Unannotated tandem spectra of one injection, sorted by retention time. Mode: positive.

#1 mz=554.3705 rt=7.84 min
554.371,999  389.247,55  313.202,46  552.502,36  308.149,31  174.124,30  551.501,27  157.118,27  286.025,25  148.986,25

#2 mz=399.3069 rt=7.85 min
399.305,999  115.963,187  195.069,175  117.956,168  77.036,154  148.984,145  109.100,143  211.072,127  158.957,124  159.984,120

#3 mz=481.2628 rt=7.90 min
481.260,999  479.251,104  371.812,84  343.227,73  87.043,66  367.132,66  172.099,65  287.089,65  311.293,65  93.031,63

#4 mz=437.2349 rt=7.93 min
437.237,999  211.147,150  203.010,111  435.208,108  116.070,98  310.172,92  329.155,89  227.957,86  180.121,84  176.979,83

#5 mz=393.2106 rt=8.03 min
393.208,999  310.178,124  273.143,116  199.025,104  158.086,103  289.252,99  152.947,93  189.005,92  147.119,90  149.025,90

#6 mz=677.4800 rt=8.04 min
677.480,999  117.973,72  675.381,67  316.806,64  486.383,64  327.239,62  553.990,59  107.965,58  415.303,56  246.095,55

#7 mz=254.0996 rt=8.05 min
172.099,999  93.068,842  101.059,606  87.044,567  102.116,567  102.093,471  88.077,432  137.141,404  214.211,404  162.921,393

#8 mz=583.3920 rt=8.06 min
583.392,999  313.196,46  567.295,37  355.217,37  564.377,32  511.764,30  297.147,29  261.133,28  184.889,28  226.973,26

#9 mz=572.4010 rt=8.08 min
389.251,999  447.292,889  569.313,660  563.375,629  505.334,577  313.199,459  570.313,380  448.297,376  117.092,358  390.253,339

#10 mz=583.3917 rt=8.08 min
583.391,999  389.251,41  133.082,28  305.241,24  563.359,24  175.127,20  447.292,20  242.902,20  575.863,19  527.149,19

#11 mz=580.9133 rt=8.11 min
117.088,999  505.336,743  233.176,589  313.196,577  387.236,529  389.254,518  371.236,464  313.246,458  332.209,446  563.375,446

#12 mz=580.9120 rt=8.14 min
301.137,999  389.248,818  579.356,796  505.332,670  447.301,659  464.497,450  235.034,428  327.200,428  530.830,412  267.096,401

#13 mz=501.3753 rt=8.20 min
501.376,999  184.889,127  173.103,119  93.068,103  165.054,95  87.044,89  109.104,88  257.079,83  266.980,81  329.285,81

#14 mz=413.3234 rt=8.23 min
413.323,999  327.074,62  410.477,55  292.089,53  255.994,48  109.104,47  123.114,45  299.273,45  353.291,45  144.097,45

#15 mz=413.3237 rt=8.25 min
413.323,999  327.080,133  95.089,123  251.185,104  289.255,104  411.472,99  137.880,97  120.952,93  213.106,89  219.133,89

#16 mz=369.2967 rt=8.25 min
369.297,999  323.303,162  107.085,127  109.104,113  95.087,108  121.096,103  121.065,97  150.109,97  244.125,97  160.115,94

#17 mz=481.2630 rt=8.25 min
481.263,999  172.096,112  184.889,85  90.980,68  449.422,60  343.223,60  433.298,57  243.142,56  428.076,52  200.827,49

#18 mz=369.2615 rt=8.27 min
369.261,999  130.996,150  149.139,147  121.102,127  265.721,127  137.006,106  184.888,101  222.124,100  107.079,98  109.104,98

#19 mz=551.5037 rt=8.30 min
551.504,999  109.099,221  172.099,203  123.113,164  98.993,136  347.794,132  99.080,131  238.889,129  173.095,118  191.074,113

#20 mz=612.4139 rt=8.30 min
612.415,999  447.294,45  552.807,40  554.399,39  564.383,38  605.501,36  303.234,35  252.880,34  443.118,34  117.092,33

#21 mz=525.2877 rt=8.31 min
525.289,999  335.010,63  166.134,62  167.837,62  220.173,60  523.271,59  523.328,59  522.319,58  324.999,57  184.889,55

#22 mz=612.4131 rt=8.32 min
612.413,999  175.136,54  389.246,38  331.210,36  447.293,34  505.336,34  506.335,25  563.378,25  604.890,22  552.144,22

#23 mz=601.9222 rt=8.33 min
447.294,999  389.252,851  563.374,683  323.184,634  331.212,432  505.333,415  117.092,329  371.239,322  175.136,303  564.368,299

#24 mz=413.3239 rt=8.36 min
413.323,999  172.056,58  93.074,50  302.974,49  166.099,47  138.055,41  168.133,41  149.093,40  102.074,39  140.992,38

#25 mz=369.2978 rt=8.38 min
369.296,999  117.960,111  260.138,100  157.016,98  158.061,92  111.081,90  128.078,90  174.987,89  199.033,88  123.117,87

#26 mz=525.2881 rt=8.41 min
525.290,999  418.261,102  522.582,93  320.863,87  477.829,75  172.095,72  240.083,72  145.817,60  369.933,59  271.170,57

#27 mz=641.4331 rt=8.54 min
641.436,999  447.291,62  184.892,50  175.131,44  389.253,37  504.323,33  246.847,32  117.091,32  178.161,31  192.972,31

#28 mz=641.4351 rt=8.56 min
641.435,999  389.251,28  563.389,21  633.078,17  147.117,17  332.206,17  443.144,17  233.173,16  447.293,16  586.710,16

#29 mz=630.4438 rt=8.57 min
389.253,999  447.293,608  505.334,495  563.373,468  331.209,430  564.388,415  313.200,375  117.091,370  621.415,341  371.236,307

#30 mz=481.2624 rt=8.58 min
481.263,999  236.128,201  162.126,167  254.140,150  190.122,124  191.123,116  148.136,96  461.428,95  462.426,93  180.140,89

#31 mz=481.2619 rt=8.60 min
481.263,999  184.891,93  172.099,85  343.216,79  181.124,71  236.131,71  333.193,66  431.125,60  464.236,59  113.068,57

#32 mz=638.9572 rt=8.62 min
447.293,999  117.092,976  313.196,807  389.260,720  283.258,685  621.412,593  291.210,587  390.257,523  448.285,505  284.815,476

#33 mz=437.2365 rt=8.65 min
437.235,999  435.275,85  267.126,84  314.165,82  172.110,72  169.003,66  281.035,66  347.186,62  357.195,62  185.026,61

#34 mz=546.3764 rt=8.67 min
546.378,999  434.252,387  322.127,110  435.252,82  377.188,75  489.321,75  486.858,61  419.210,56  235.131,53  481.249,53

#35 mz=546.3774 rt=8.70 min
546.377,999  434.252,424  258.145,144  265.070,140  433.237,139  435.255,139  437.226,137  322.133,133  177.167,108  276.161,108

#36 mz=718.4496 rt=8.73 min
718.449,999  658.423,309  546.306,153  486.280,125  716.445,79  301.168,78  659.425,78  598.405,71  544.299,60  715.452,60

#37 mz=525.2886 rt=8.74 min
525.290,999  523.327,163  184.890,76  263.167,76  178.047,72  522.593,72  140.071,71  301.143,68  94.068,66  211.044,65

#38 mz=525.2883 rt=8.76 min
525.288,999  264.125,149  184.889,130  523.329,104  330.987,92  95.050,75  301.147,71  358.861,68  149.025,66  523.410,66

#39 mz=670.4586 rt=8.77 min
670.458,999  389.244,46  172.097,41  361.216,41  332.185,37  563.373,36  667.404,35  343.202,33  573.482,33  161.020,32

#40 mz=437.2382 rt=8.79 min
437.237,999  435.306,84  87.044,77  243.096,77  344.293,72  189.162,70  184.885,68  377.303,67  107.085,64  162.131,64

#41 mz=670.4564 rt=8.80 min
670.456,999  505.329,38  447.290,30  316.220,30  421.256,30  389.254,29  390.270,29  621.421,27  667.402,27  117.092,26

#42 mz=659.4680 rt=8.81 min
447.295,999  389.253,813  505.341,662  621.414,405  603.382,403  561.368,400  563.369,388  175.132,345  233.174,332  331.213,312

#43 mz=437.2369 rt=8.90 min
437.238,999  435.311,127  96.092,82  139.076,76  359.175,74  252.884,73  277.105,71  390.770,67  229.012,66  389.304,65

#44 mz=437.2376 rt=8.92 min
437.238,999  184.889,104  79.061,89  170.062,77  435.312,77  268.112,75  101.061,70  120.079,70  132.043,65  177.017,65

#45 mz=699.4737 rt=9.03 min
699.475,999  184.890,55  389.256,45  331.210,32  563.374,29  679.450,28  160.092,27  447.288,26  289.099,25  91.987,25

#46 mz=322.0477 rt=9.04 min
260.011,999  308.032,984  278.021,913  290.021,793  322.048,686  245.995,240  248.009,178  216.016,140  186.006,140  261.015,126

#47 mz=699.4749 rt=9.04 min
699.475,999  447.291,46  389.248,29  621.409,26  226.955,23  633.326,22  375.289,21  89.065,21  211.087,20  643.461,20

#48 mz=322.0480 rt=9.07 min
308.032,999  290.020,696  260.011,638  278.022,597  322.048,354  245.995,318  215.034,175  230.003,160  248.009,153  227.985,141

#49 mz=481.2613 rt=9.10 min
481.259,999  172.096,162  356.274,70  97.099,69  479.245,64  369.275,58  381.355,55  211.098,55  148.996,54  90.978,53

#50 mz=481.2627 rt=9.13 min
481.262,999  184.888,132  172.092,84  254.093,65  315.272,59  398.964,57  479.283,56  459.169,54  206.006,52  236.034,51

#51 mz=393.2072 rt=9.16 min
393.208,999  149.023,250  184.887,223  177.008,188  95.084,129  108.091,122  170.962,119  317.131,117  186.117,116  349.188,109

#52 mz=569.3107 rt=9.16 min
569.313,999  184.889,130  184.977,93  459.416,91  329.090,88  267.128,87  294.914,85  312.324,83  343.230,83  233.066,82

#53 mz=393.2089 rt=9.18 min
393.209,999  184.891,154  391.194,135  292.016,106  191.033,101  391.290,101  167.070,99  172.131,94  319.699,93  121.102,91

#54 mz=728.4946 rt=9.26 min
728.497,999  117.093,73  447.291,73  505.335,60  195.005,48  671.467,46  429.280,44  621.466,43  233.168,41  101.060,39

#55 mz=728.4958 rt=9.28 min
728.496,999  389.254,64  447.287,53  563.369,41  284.817,34  379.187,34  505.339,31  74.953,29  373.085,28  192.015,28

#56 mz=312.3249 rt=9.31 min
312.326,999  98.983,176  284.291,139  256.263,136  91.054,133  131.089,116  210.094,110  257.273,104  159.122,100  123.116,98

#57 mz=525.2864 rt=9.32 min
525.287,999  523.328,116  522.594,104  171.045,64  182.906,64  353.065,62  522.531,62  274.951,61  169.002,60  186.112,57

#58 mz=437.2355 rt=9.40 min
437.235,999  184.885,137  117.027,73  171.032,71  283.968,71  115.992,63  183.150,59  269.124,59  370.027,59  392.246,58

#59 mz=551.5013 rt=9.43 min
551.499,999  95.084,329  184.889,180  252.124,141  190.900,137  549.377,137  101.056,136  180.140,126  166.121,124  171.123,124

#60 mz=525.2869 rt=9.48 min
525.289,999  523.588,102  149.139,92  386.277,90  138.013,86  136.079,84  158.084,84  184.891,80  314.168,80  394.146,80

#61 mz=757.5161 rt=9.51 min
757.516,999  117.090,51  621.412,46  447.289,45  389.257,45  755.463,42  157.123,37  751.781,36  563.374,35  186.133,34

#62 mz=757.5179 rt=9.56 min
757.517,999  755.492,65  190.111,50  371.233,46  692.537,38  753.428,36  563.374,35  754.896,35  701.295,34  361.213,33

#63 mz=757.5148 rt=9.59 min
757.516,999  284.813,138  505.342,96  649.460,93  87.058,78  755.469,78  182.936,74  609.600,72  699.443,72  248.855,71

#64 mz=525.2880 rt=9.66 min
525.287,999  523.282,134  172.097,114  184.890,105  441.800,88  295.044,84  179.961,81  253.088,78  135.124,76  149.061,76

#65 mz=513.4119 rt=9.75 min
513.412,999  184.890,53  283.266,53  107.103,34  113.101,33  335.332,31  437.216,30  195.179,30  425.369,30  399.341,29

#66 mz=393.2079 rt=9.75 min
393.210,999  172.092,216  149.025,140  391.277,124  158.079,120  135.100,97  153.134,96  391.323,93  247.134,87  95.084,86

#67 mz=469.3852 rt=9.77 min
469.384,999  172.100,50  466.543,48  367.188,37  162.982,36  406.431,32  112.125,30  467.356,29  421.356,28  408.401,26

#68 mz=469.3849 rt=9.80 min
469.385,999  172.098,66  209.164,52  466.533,51  133.065,47  240.089,42  377.174,41  465.250,41  244.858,41  353.835,41

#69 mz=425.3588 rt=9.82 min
425.359,999  184.893,108  97.105,100  202.121,82  271.136,79  201.125,78  264.170,77  316.674,77  135.121,76  389.381,76

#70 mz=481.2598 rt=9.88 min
481.262,999  479.245,134  184.887,111  161.134,85  441.324,80  386.757,71  177.169,63  179.186,63  478.271,63  369.171,62

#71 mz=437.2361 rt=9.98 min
437.235,999  419.395,80  432.305,62  83.897,57  135.116,56  161.137,55  356.180,55  420.292,55  202.062,55  203.007,55

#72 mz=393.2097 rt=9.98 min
393.209,999  135.116,225  226.071,149  158.964,141  391.190,121  391.275,92  156.046,88  145.103,87  111.115,84  158.082,84

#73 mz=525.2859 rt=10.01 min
525.286,999  184.890,135  190.899,105  495.847,98  523.269,97  95.082,83  137.101,83  460.815,83  503.800,79  149.037,78

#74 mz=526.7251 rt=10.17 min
190.900,999  188.928,456  149.100,450  226.075,430  151.146,423  342.210,423  507.313,417  207.143,403  407.899,403  471.324,403

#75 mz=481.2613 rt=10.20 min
481.261,999  172.099,123  362.249,65  137.148,63  434.332,63  261.152,59  133.090,58  191.066,57  289.292,57  184.885,57

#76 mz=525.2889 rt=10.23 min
525.285,999  190.904,155  172.101,146  295.153,118  523.274,108  523.354,96  259.897,86  245.119,81  188.090,79  162.994,78

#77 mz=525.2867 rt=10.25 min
525.287,999  190.901,140  461.434,110  191.916,96  523.268,96  117.085,94  223.085,94  139.122,92  170.964,88  314.013,85

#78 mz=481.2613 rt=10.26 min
481.262,999  172.094,121  148.978,115  343.220,110  321.226,93  99.117,92  350.229,86  439.334,85  129.073,84  197.127,84

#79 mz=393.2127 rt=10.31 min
393.209,999  134.094,179  158.084,154  134.117,110  111.083,102  226.067,101  391.292,98  246.182,89  116.977,86  209.159,82

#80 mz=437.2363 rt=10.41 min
437.236,999  186.110,237  148.109,148  271.071,118  90.978,112  101.060,112  315.208,110  252.883,107  209.190,104  419.339,97

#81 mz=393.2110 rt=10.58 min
393.209,999  158.081,227  158.965,181  149.131,164  90.974,154  391.289,154  391.246,142  202.175,138  134.094,118  321.165,113

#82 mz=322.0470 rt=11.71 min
308.031,999  260.011,842  278.021,824  290.021,559  322.046,387  245.994,284  227.985,169  248.010,167  172.095,160  251.123,150

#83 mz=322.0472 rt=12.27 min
308.033,999  278.022,724  290.022,643  260.010,603  322.047,339  245.995,238  227.984,170  186.008,120  172.097,118  309.035,112

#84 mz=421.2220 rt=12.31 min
148.984,999  421.220,318  90.983,201  287.157,197  120.987,175  156.021,175  419.185,171  419.280,166  283.105,164  360.184,164

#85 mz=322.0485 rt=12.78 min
308.032,999  278.023,920  260.012,860  290.023,823  322.047,623  245.996,379  227.987,252  215.035,213  248.012,198  251.126,164

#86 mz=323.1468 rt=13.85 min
278.021,999  290.021,837  308.033,817  260.010,513  323.146,297  227.986,272  245.995,228  215.036,169  230.001,135  248.011,121

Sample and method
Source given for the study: environmental samples
Instrument: maXis
Preparation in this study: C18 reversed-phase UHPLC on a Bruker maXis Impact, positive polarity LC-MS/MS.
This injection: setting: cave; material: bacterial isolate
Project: Cave Bacteria Metabolic Profiling
MassIVE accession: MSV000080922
